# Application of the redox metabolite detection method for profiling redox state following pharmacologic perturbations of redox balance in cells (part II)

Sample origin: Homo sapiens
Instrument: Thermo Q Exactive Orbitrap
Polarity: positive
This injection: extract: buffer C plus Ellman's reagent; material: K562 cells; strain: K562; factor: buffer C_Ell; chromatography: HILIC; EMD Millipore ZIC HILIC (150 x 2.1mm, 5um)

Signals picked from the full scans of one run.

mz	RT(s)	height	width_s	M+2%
201.023	225	2.5e5	17	-
83.060	225	2.2e5	26	-
663.022	225	1.6e5	26	-
181.016	225	1.5e5	11	-
372.065	225	1.3e5	17	-
172.152	225	1.1e5	32	-
97.764	225	8.1e4	9	-
311.122	225	7.2e4	9	-
445.935	227	6.8e5	28	-
502.039	227	6.6e5	30	-
111.493	227	2.8e5	30	-
523.955	227	2.7e5	19	-
868.885	227	2.6e5	11	-
409.182	227	2.3e5	66	-
131.034	227	2.2e5	11	-
119.085	227	1.5e5	122	-
422.976	227	1.5e5	30	-
194.117	227	1.3e5	97	-
810.594	227	1.3e5	11	-
481.210	227	1.1e5	15	-
252.996	227	1.1e5	51	-
664.016	227	8.9e4	17	-
420.331	229	5.8e5	146	-
335.089	229	5.1e5	23	-
447.940	229	2.3e5	11	-
177.127	229	2.0e5	131	-
440.266	229	1.7e5	111	-
576.409	229	1.5e5	13	-
157.072	229	1.5e5	11	-
383.216	229	9.8e4	11	-
91.053	229	9.3e4	13	-
730.535	229	8.8e4	13	-
83.775	229	8.7e4	23	-
785.650	229	7.0e4	8	-
277.198	231	3.6e5	137	-
171.138	231	2.2e5	120	-
241.154	231	1.2e5	103	-
814.684	231	1.1e5	19	-
460.267	231	1.1e5	13	-
128.070	231	1.0e5	17	-
76.356	231	8.2e4	17	-
446.003	233	8.2e5	8	-
197.128	233	5.7e5	15	-
214.090	233	3.6e5	118	-
841.947	233	3.0e5	19	-
157.170	233	2.6e5	64	-
268.103	233	1.5e5	19	-
254.101	233	1.5e5	21	-
136.021	233	1.5e5	8	-
227.175	233	9.0e4	11	-
213.098	235	5.6e5	105	-
335.126	235	3.9e5	17	-
532.383	235	1.6e5	97	-
313.175	235	1.6e5	30	-
158.081	235	1.0e5	19	-
190.107	237	3.8e5	86	-
335.078	237	2.3e5	15	-
339.344	237	1.4e5	13	-
235.169	237	9.0e4	13	-
335.269	237	8.7e4	13	-
257.112	239	1.8e5	17	-
328.010	239	9.0e4	13	-
137.045	242	5.3e5	15	-
435.938	242	2.9e5	30	-
421.958	242	2.1e5	21	-
818.928	242	1.8e5	23	-
180.086	242	1.5e5	30	-
464.373	242	1.3e5	11	-
313.142	242	1.2e5	13	-
144.138	242	7.8e4	8	-
251.077	244	7.0e5	13	-
90.547	244	1.9e5	47	-
184.073	244	1.2e5	21	-
415.036	246	5.1e5	11	-
491.981	246	3.8e5	38	-
112.050	246	1.9e5	19	-
227.102	246	1.5e5	30	-
219.174	246	1.4e5	21	-
159.149	246	1.1e5	8	-
260.149	248	1.2e5	15	-
158.117	250	2.7e5	15	-
258.108	250	1.9e5	17	-
436.931	254	2.5e5	34	-
228.232	254	2.2e5	19	-
313.142	256	1.6e5	11	-
215.102	259	2.9e5	13	-
186.076	259	2.8e5	11	-
279.158	259	1.7e5	17	-
336.022	261	8.6e5	74	-
180.065	261	2.3e5	23	-
350.985	265	3.0e5	25	-
536.165	265	2.2e5	8	-
98.023	265	1.7e5	8	-
146.117	267	2.1e5	19	-
74.097	267	1.3e5	8	-
166.072	269	2.7e5	13	-
210.133	269	2.6e5	19	-
331.002	269	2.1e5	11	-
172.115	269	1.8e5	8	-
115.063	273	3.6e5	11	-
90.108	276	1.4e5	17	-
103.500	278	8.1e5	36	-
89.997	278	4.9e5	30	-
89.995	278	4.0e5	28	-
511.137	280	9.1e5	21	-
221.115	280	6.2e5	28	-
239.148	280	1.8e5	8	-
227.084	282	9.9e5	11	-
90.055	282	4.4e5	30	-
220.204	282	3.0e5	13	-
215.139	284	7.8e5	13	-
138.066	284	4.2e5	8	-
364.988	284	3.9e5	11	-
180.076	284	3.7e5	11	-
491.982	284	3.4e5	8	-
168.011	284	3.0e5	25	-
229.154	286	8.3e5	17	-
426.204	286	6.9e5	11	-
289.054	286	6.7e5	13	-
394.015	286	5.6e5	15	-
166.028	286	5.0e5	11	-
410.173	286	4.6e5	6	-
77.038	286	4.2e5	8	-
128.101	286	3.9e5	11	-
190.086	286	3.6e5	15	-
174.058	286	3.4e5	11	-
114.037	286	3.4e5	13	-
171.103	286	3.2e5	11	-
572.084	286	2.7e5	11	-
166.072	286	2.6e5	15	-
88.278	286	2.1e5	8	-
263.120	286	2.0e5	8	-
367.005	286	1.8e5	23	-
76.355	286	1.6e5	11	-
175.110	288	9.8e5	13	-
107.049	288	7.4e5	11	-
121.078	288	6.2e5	13	-
319.019	288	5.4e5	19	-
758.567	288	3.4e5	73	-
703.572	288	3.1e5	66	-
594.029	288	2.9e5	8	-
375.098	288	2.8e5	8	-
111.081	288	2.6e5	11	-
119.073	288	2.0e5	8	-
240.142	288	2.0e5	38	-
79.054	288	1.8e5	11	-
707.539	288	1.7e5	36	-
76.356	288	1.5e5	13	-
88.076	290	5.2e5	19	-
200.091	290	4.1e5	28	-
132.065	290	2.7e5	11	-
125.071	290	2.2e5	17	-
158.090	290	1.8e5	8	-
459.974	290	1.5e5	23	-
446.980	290	1.4e5	19	-
227.175	290	1.3e5	66	-
308.117	290	7.4e4	11	-
86.060	292	8.7e5	15	-
120.086	292	5.4e5	15	-
143.081	292	2.1e5	11	-
255.097	292	1.8e5	13	-
128.070	292	1.5e5	15	-
447.973	292	1.5e5	17	-
142.086	292	1.3e5	58	-
746.567	292	1.3e5	43	-
300.201	292	1.2e5	32	-
610.182	292	1.0e5	23	-
734.567	295	3.8e5	47	-
182.048	295	3.4e5	43	-
126.022	295	3.2e5	15	-
532.384	295	1.8e5	71	-
168.032	295	1.7e5	11	-
189.123	295	1.7e5	23	-
417.995	295	1.3e5	8	-
185.165	295	1.2e5	36	-
190.014	295	1.1e5	11	-
220.106	295	1.0e5	11	-
242.099	295	8.1e4	17	-
90.657	295	5.6e4	15	-
395.126	297	3.0e5	21	-
295.157	297	2.8e5	19	-
192.086	297	1.9e5	11	-
346.160	297	1.9e5	17	-
704.576	297	1.4e5	43	-
234.185	297	1.1e5	32	-
532.438	297	1.0e5	11	-
219.133	297	8.1e4	11	-
339.026	297	8.0e4	13	-
241.106	297	7.4e4	13	-
126.066	297	5.8e4	11	-
276.143	299	5.8e5	23	-
345.086	299	2.6e5	32	-
381.110	299	2.0e5	23	-
302.123	299	2.0e5	26	-
90.546	299	2.0e5	49	-
212.091	299	1.2e5	21	-
193.133	299	1.0e5	28	-
774.633	299	6.5e4	11	-
214.126	299	5.9e4	9	-
144.065	301	5.3e5	23	-
746.603	301	4.1e5	73	-
200.175	301	3.6e5	19	-
156.065	301	3.2e5	13	-
139.098	301	3.0e5	13	-
440.183	301	2.7e5	21	-
90.547	301	2.5e5	32	-
351.010	301	2.0e5	19	-
440.266	301	1.9e5	32	-
444.031	301	1.7e5	23	-
448.362	301	1.6e5	23	-
450.932	301	1.5e5	38	-
143.154	301	1.5e5	43	-
218.101	301	1.5e5	30	-
496.938	301	1.5e5	28	-
174.076	301	1.3e5	15	-
161.038	301	1.1e5	17	-
763.594	301	8.8e4	11	-
272.112	301	8.1e4	26	-
90.659	301	8.1e4	21	-
103.500	301	7.8e4	13	-
163.075	301	6.9e4	9	-
201.087	303	3.3e5	26	-
436.341	303	1.1e5	23	-
333.334	303	1.0e5	15	-
426.168	303	1.0e5	17	-
400.242	303	9.6e4	13	-
154.086	303	9.2e4	19	-
139.050	303	9.2e4	21	-
251.185	303	8.4e4	23	-
204.086	303	7.6e4	9	-
198.043	303	6.8e4	9	-
394.351	303	6.5e4	9	-
168.065	303	6.4e4	11	-
167.106	303	6.3e4	11	-
488.300	303	5.9e4	9	-
368.424	303	5.4e4	19	-
139.123	305	2.4e5	64	-
122.096	305	1.6e5	64	-
383.399	305	7.2e4	17	-
815.634	305	6.6e4	9	-
225.196	305	5.4e4	17	-
188.091	307	1.5e5	26	-
263.159	307	9.7e4	13	-
145.170	307	6.9e4	15	-
183.068	307	6.3e4	9	-
126.091	307	6.1e4	9	-
126.055	307	6.1e4	15	-
212.212	307	6.0e4	9	-
211.071	307	5.9e4	11	-
272.160	307	5.6e4	11	-
121.039	307	5.4e4	15	-
262.164	310	6.7e5	26	-
178.086	310	4.1e5	17	-
330.059	310	1.7e5	23	-
83.060	310	1.6e5	53	-
382.033	310	1.5e5	30	-
285.199	310	1.3e5	28	-
217.154	310	1.2e5	15	-
198.127	310	1.2e5	49	-
358.232	310	9.6e4	17	-
172.133	310	6.8e4	11	-
611.183	310	5.1e4	11	-
500.042	310	5.0e4	9	-
431.383	312	1.8e5	94	-
123.091	312	1.4e5	30	-
340.267	312	1.2e5	21	-
474.008	312	1.0e5	26	-
372.065	312	8.6e4	21	-
477.151	312	6.3e4	17	-
285.180	312	5.7e4	13	-
399.346	312	5.7e4	9	-
364.136	312	5.5e4	11	-
148.097	314	4.7e5	15	-
427.073	314	3.4e5	26	-
263.168	314	1.1e5	21	-
183.112	314	8.1e4	11	-
330.008	314	7.3e4	13	-
415.210	314	6.8e4	41	-
158.081	314	5.7e4	11	-
198.112	314	5.1e4	11	-
173.092	316	1.9e5	15	-
298.114	316	1.7e5	21	-
114.055	316	1.5e5	51	-
120.065	316	1.4e5	36	-
164.044	316	9.6e4	11	-
148.060	316	9.1e4	26	-
226.158	316	8.1e4	11	-
217.097	318	7.7e5	17	-
313.142	318	2.9e5	51	-
158.154	318	2.9e5	218	-
144.080	318	2.3e5	15	-
123.055	318	2.2e5	62	-
142.069	318	2.0e5	26	-
120.044	318	1.5e5	17	-
298.096	318	1.5e5	51	-
172.097	318	1.4e5	43	-
178.122	318	1.4e5	15	-
273.156	318	1.2e5	11	-
772.618	318	1.1e5	47	-
177.113	318	1.1e5	21	-
150.055	318	1.1e5	11	-
174.055	318	1.1e5	11	-
444.269	318	1.0e5	30	-
532.438	318	9.5e4	19	-
236.072	318	8.7e4	9	-
147.091	318	7.7e4	19	-
732.552	320	7.9e5	51	-
788.613	320	7.3e5	51	11
245.149	320	5.6e5	15	-
132.061	320	4.8e5	11	-
258.108	320	4.4e5	17	-
136.075	320	4.4e5	15	-
386.988	320	4.2e5	15	-
332.330	320	3.9e5	73	-
138.102	320	3.5e5	66	-
126.066	320	3.5e5	13	-
706.536	320	3.2e5	51	-
146.060	320	3.0e5	15	-
420.318	320	3.0e5	86	-
852.887	320	2.9e5	28	37
231.073	320	2.3e5	15	-
132.091	320	2.1e5	13	-
243.170	320	2.0e5	15	-
210.196	320	2.0e5	92	-
237.195	320	1.9e5	109	-
517.420	320	1.9e5	13	-
814.629	320	1.8e5	45	-
313.175	320	1.8e5	56	-
576.409	320	1.8e5	30	-
136.021	320	1.7e5	51	-
428.203	320	1.7e5	15	-
183.078	320	1.6e5	47	-
718.572	320	1.6e5	47	-
242.113	320	1.5e5	28	-
567.083	320	1.5e5	9	-
526.220	320	1.4e5	13	-
514.311	320	1.4e5	17	-
469.435	320	1.4e5	17	-
560.414	320	1.3e5	11	-
512.205	320	1.3e5	15	-
140.070	320	1.2e5	24	-
820.915	320	1.2e5	26	-
813.682	320	1.2e5	45	-
179.106	320	1.2e5	58	-
163.086	320	1.1e5	9	-
201.123	320	1.1e5	34	-
664.460	320	1.1e5	47	-
195.101	320	1.1e5	58	-
132.114	320	9.9e4	9	-
235.080	320	9.4e4	26	-
152.128	320	9.3e4	36	-
84.509	320	9.2e4	43	-
244.117	320	8.3e4	19	-
75.031	320	7.6e4	13	-
163.075	320	7.4e4	13	-
265.179	320	7.2e4	11	-
134.106	322	9.5e5	13	-
221.091	322	8.6e5	15	-
202.180	322	8.2e5	144	-
92.110	322	6.9e5	13	-
132.095	322	5.5e5	15	-
804.941	322	5.1e5	36	-
227.138	322	5.0e5	38	-
166.053	322	4.4e5	15	-
111.055	322	4.4e5	15	-
186.076	322	4.2e5	26	-
249.184	322	4.1e5	246	-
782.959	322	4.0e5	23	26
195.122	322	3.9e5	226	-
129.066	322	3.9e5	13	-
132.111	322	3.3e5	9	-
747.607	322	2.7e5	47	-
194.117	322	2.6e5	132	-
560.045	322	2.5e5	17	-
87.093	322	2.4e5	13	-
187.126	322	2.4e5	229	-
239.148	322	2.2e5	220	-
744.588	322	2.0e5	45	-
132.085	322	2.0e5	11	-
391.283	322	1.8e5	71	-
554.334	322	1.8e5	17	-
138.116	322	1.7e5	15	-
184.181	322	1.6e5	51	-
187.107	322	1.5e5	41	-
138.122	322	1.5e5	13	-
227.102	322	1.4e5	58	-
537.165	322	1.4e5	23	-
131.895	322	1.3e5	9	-
174.112	322	1.3e5	11	-
325.142	322	1.3e5	82	-
806.940	322	1.2e5	21	-
208.063	322	1.2e5	19	-
509.216	322	1.2e5	28	-
763.594	322	1.1e5	17	-
116.107	322	1.1e5	53	-
94.065	322	1.1e5	17	-
859.896	322	1.0e5	9	-
252.101	322	1.0e5	13	-
178.107	322	9.8e4	15	-
145.170	322	9.2e4	28	-
